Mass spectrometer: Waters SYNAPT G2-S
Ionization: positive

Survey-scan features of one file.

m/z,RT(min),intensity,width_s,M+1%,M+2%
820.522,5.77,1.4e2,5,-,-
126.020,5.77,1.3e2,5,-,-
133.084,5.77,1.3e2,8,-,-
305.153,5.77,2.8e2,7,-,-
195.120,5.79,2.0e2,8,-,-
177.124,5.79,2.0e2,5,-,-
197.125,5.79,1.8e2,12,-,-
769.104,5.79,1.7e2,21,-,-
261.120,5.79,1.4e2,12,-,-
149.021,5.80,2.2e2,13,-,-
838.142,5.80,2.0e2,8,-,-
89.059,5.80,1.5e2,4,-,-
170.094,5.80,1.2e2,9,-,-
157.972,5.80,9.6e1,10,-,-
113.949,5.80,8.8e1,6,-,-
283.167,5.81,2.7e2,10,-,-
410.017,5.81,1.7e2,6,-,-
252.163,5.81,1.3e2,6,-,-
130.932,5.81,1.1e2,11,-,-
187.123,5.82,1.6e2,5,-,-
283.171,5.83,3.3e2,10,-,-
507.992,5.83,2.7e2,9,-,-
768.119,5.86,3.3e2,4,-,-
385.056,5.86,2.9e2,4,-,-
219.053,5.86,1.7e2,6,-,-
198.157,5.88,2.6e2,7,-,-
136.928,5.88,1.8e2,7,-,-
240.982,5.90,3.4e2,7,-,-
142.032,5.90,2.1e2,5,-,-
158.010,5.90,1.4e2,9,-,-
420.580,5.90,1.3e2,6,-,-
128.950,5.91,3.4e2,7,-,-
210.107,5.91,1.1e2,6,-,-
170.126,5.92,2.7e2,8,-,-
192.157,5.92,1.0e2,6,-,-
139.122,5.93,2.9e2,10,-,-
161.093,5.93,1.7e2,4,-,-
84.994,5.93,1.2e2,6,-,-
155.152,5.93,1.2e2,4,-,-
257.964,5.93,1.0e2,4,-,-
193.129,5.94,1.6e2,6,-,-
305.154,5.96,1.3e2,3,-,-
510.679,5.96,8.5e1,5,-,-
122.058,5.97,1.7e2,9,-,-
198.154,5.97,1.2e2,4,-,-
217.101,5.97,9.7e1,13,-,-
171.146,5.98,3.5e2,20,-,-
836.131,5.99,1.1e2,9,-,-
142.033,6.00,1.4e2,11,-,-
385.058,6.01,1.6e2,11,-,-
240.985,6.02,2.0e2,6,-,-
403.526,6.02,2.0e2,9,-,-
99.978,6.02,1.8e2,14,-,-
219.052,6.02,1.3e2,3,-,-
159.058,6.02,1.3e2,5,-,-
98.960,6.02,8.9e1,6,-,-
384.554,6.07,3.3e2,6,-,-
136.929,6.08,1.5e2,11,-,-
305.150,6.08,1.2e2,13,-,-
183.110,6.10,3.3e2,10,-,-
102.966,6.10,2.9e2,4,-,-
182.188,6.10,2.2e2,8,-,-
195.117,6.10,2.1e2,7,-,-
158.010,6.10,2.1e2,9,-,-
157.972,6.10,2.0e2,8,-,-
193.129,6.11,9.6e1,7,-,-
428.032,6.13,3.1e2,8,-,-
104.991,6.13,1.2e2,5,-,-
283.170,6.15,1.7e2,5,-,-
187.140,6.15,1.4e2,19,-,-
510.678,6.15,1.2e2,7,-,-
349.176,6.16,2.5e2,7,-,-
261.124,6.16,2.4e2,6,-,-
170.125,6.18,2.2e2,13,-,-
239.171,6.18,1.7e2,14,-,-
214.947,6.19,2.3e2,6,-,-
507.990,6.21,2.4e2,4,-,-
124.086,6.21,1.1e2,11,-,-
157.040,6.21,3.7e2,9,-,-
150.110,6.21,3.5e2,7,-,-
850.140,6.21,1.9e2,3,-,-
403.525,6.22,1.1e2,8,-,-
187.123,6.22,1.1e2,6,-,-
198.157,6.25,1.6e2,6,-,-
130.931,6.25,1.0e2,8,-,-
102.967,6.29,2.5e2,6,-,-
384.554,6.31,2.8e2,9,-,-
301.069,6.31,1.9e2,7,-,-
348.230,6.31,1.3e2,9,-,-
161.091,6.31,1.1e2,8,-,-
195.118,6.31,1.8e2,11,-,-
171.149,6.31,1.5e2,9,-,-
157.130,6.31,8.4e1,7,-,-
183.110,6.33,2.9e2,4,-,-
428.018,6.33,1.0e2,10,-,-
172.940,6.34,2.2e2,33,-,-
99.976,6.34,1.1e2,5,-,-
253.187,6.36,1.4e2,7,-,-
349.174,6.36,2.6e2,2,-,-
338.234,6.36,2.5e2,4,-,-
